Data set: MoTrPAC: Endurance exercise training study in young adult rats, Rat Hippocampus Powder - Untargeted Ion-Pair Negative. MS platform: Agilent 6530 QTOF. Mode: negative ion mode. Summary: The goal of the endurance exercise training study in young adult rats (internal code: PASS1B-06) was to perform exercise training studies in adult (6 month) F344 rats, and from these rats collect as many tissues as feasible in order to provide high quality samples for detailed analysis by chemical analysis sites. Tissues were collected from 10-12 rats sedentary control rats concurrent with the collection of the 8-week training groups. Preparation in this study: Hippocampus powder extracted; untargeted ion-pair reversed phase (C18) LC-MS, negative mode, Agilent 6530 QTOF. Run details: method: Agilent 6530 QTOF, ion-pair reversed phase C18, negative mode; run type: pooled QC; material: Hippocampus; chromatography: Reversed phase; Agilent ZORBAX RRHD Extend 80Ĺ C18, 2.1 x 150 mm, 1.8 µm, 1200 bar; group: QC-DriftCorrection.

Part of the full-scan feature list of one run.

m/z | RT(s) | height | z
923.525 | 945 | 1.2e3 | -
706.311 | 945 | 1.0e3 | -
965.531 | 945 | 9.9e2 | 1
912.486 | 945 | 9.6e2 | -
481.314 | 945 | 9.6e2 | -
920.548 | 945 | 8.0e2 | -
902.526 | 945 | 8.0e2 | -
411.252 | 946 | 2.1e3 | -
963.526 | 946 | 9.8e2 | -
907.526 | 946 | 9.1e2 | -
921.507 | 946 | 9.0e2 | -
842.490 | 946 | 7.9e2 | -
805.439 | 947 | 2.4e3 | 1
414.226 | 947 | 1.7e3 | -
664.383 | 947 | 1.5e3 | -
627.431 | 947 | 1.2e3 | -
496.307 | 947 | 8.2e2 | -
710.425 | 947 | 6.9e2 | -
840.285 | 948 | 3.5e3 | -
540.366 | 948 | 2.6e3 | 1
952.403 | 948 | 2.3e3 | 1
1010.239 | 948 | 2.1e3 | -
401.899 | 948 | 1.5e3 | -
1038.019 | 948 | 1.2e3 | -
798.273 | 948 | 1.2e3 | -
565.287 | 948 | 9.2e2 | -
628.321 | 948 | 9.0e2 | -
495.302 | 948 | 8.8e2 | -
883.252 | 948 | 8.4e2 | -
902.532 | 948 | 7.8e2 | -
1080.949 | 948 | 7.8e2 | -
813.256 | 948 | 7.7e2 | -
710.418 | 948 | 7.7e2 | -
713.296 | 948 | 7.1e2 | -
1053.208 | 948 | 7.0e2 | -
464.312 | 949 | 2.5e3 | -
587.359 | 949 | 1.4e3 | -
267.233 | 949 | 1.3e3 | -
868.065 | 949 | 1.1e3 | -
231.944 | 949 | 1.1e3 | -
924.525 | 949 | 9.3e2 | -
932.528 | 949 | 9.2e2 | 1
789.613 | 949 | 9.2e2 | -
903.507 | 949 | 7.0e2 | -
59.015 | 950 | 3.5e3 | -
1166.696 | 950 | 3.5e3 | -
755.308 | 950 | 2.7e3 | 1
389.305 | 950 | 2.5e3 | -
1095.217 | 950 | 1.9e3 | 1
465.321 | 950 | 1.5e3 | -
948.519 | 950 | 8.5e2 | -
974.381 | 950 | 8.2e2 | -
914.506 | 950 | 7.8e2 | -
883.495 | 950 | 7.4e2 | -
821.041 | 950 | 6.9e2 | -
993.506 | 950 | 6.7e2 | -
826.787 | 951 | 2.8e3 | -
656.830 | 951 | 2.1e3 | -
506.326 | 951 | 1.9e3 | -
415.308 | 951 | 1.6e3 | -
571.854 | 951 | 1.4e3 | -
968.228 | 951 | 7.9e2 | -
590.389 | 951 | 6.8e2 | -
596.357 | 952 | 2.0e3 | 1
390.308 | 952 | 1.2e3 | -
486.876 | 952 | 9.4e2 | -
546.313 | 952 | 8.2e2 | -
963.516 | 952 | 8.1e2 | -
1181.197 | 952 | 7.3e2 | -
741.809 | 953 | 2.6e3 | -
566.381 | 953 | 1.9e3 | 1
610.373 | 953 | 1.8e3 | -
934.541 | 953 | 1.0e3 | -
824.290 | 953 | 9.9e2 | -
824.593 | 953 | 9.5e2 | -
909.269 | 953 | 9.5e2 | -
698.426 | 953 | 8.5e2 | -
571.352 | 953 | 7.1e2 | -
906.520 | 953 | 7.1e2 | -
826.478 | 953 | 7.0e2 | -
870.557 | 953 | 6.8e2 | -
877.504 | 954 | 1.6e3 | 1
680.413 | 954 | 1.0e3 | 1
739.309 | 954 | 1.0e3 | -
896.494 | 954 | 9.1e2 | 1
660.390 | 954 | 9.0e2 | -
786.373 | 954 | 8.9e2 | -
944.552 | 954 | 8.1e2 | -
852.504 | 954 | 7.7e2 | -
593.479 | 954 | 7.4e2 | -
712.442 | 955 | 1.9e3 | 1
701.399 | 955 | 1.8e3 | -
800.395 | 955 | 1.3e3 | -
387.251 | 955 | 1.1e3 | -
1032.367 | 955 | 9.8e2 | 1
728.602 | 955 | 9.5e2 | -
883.620 | 955 | 9.4e2 | -
728.647 | 955 | 8.4e2 | -
827.488 | 955 | 7.7e2 | -
868.498 | 955 | 7.5e2 | -
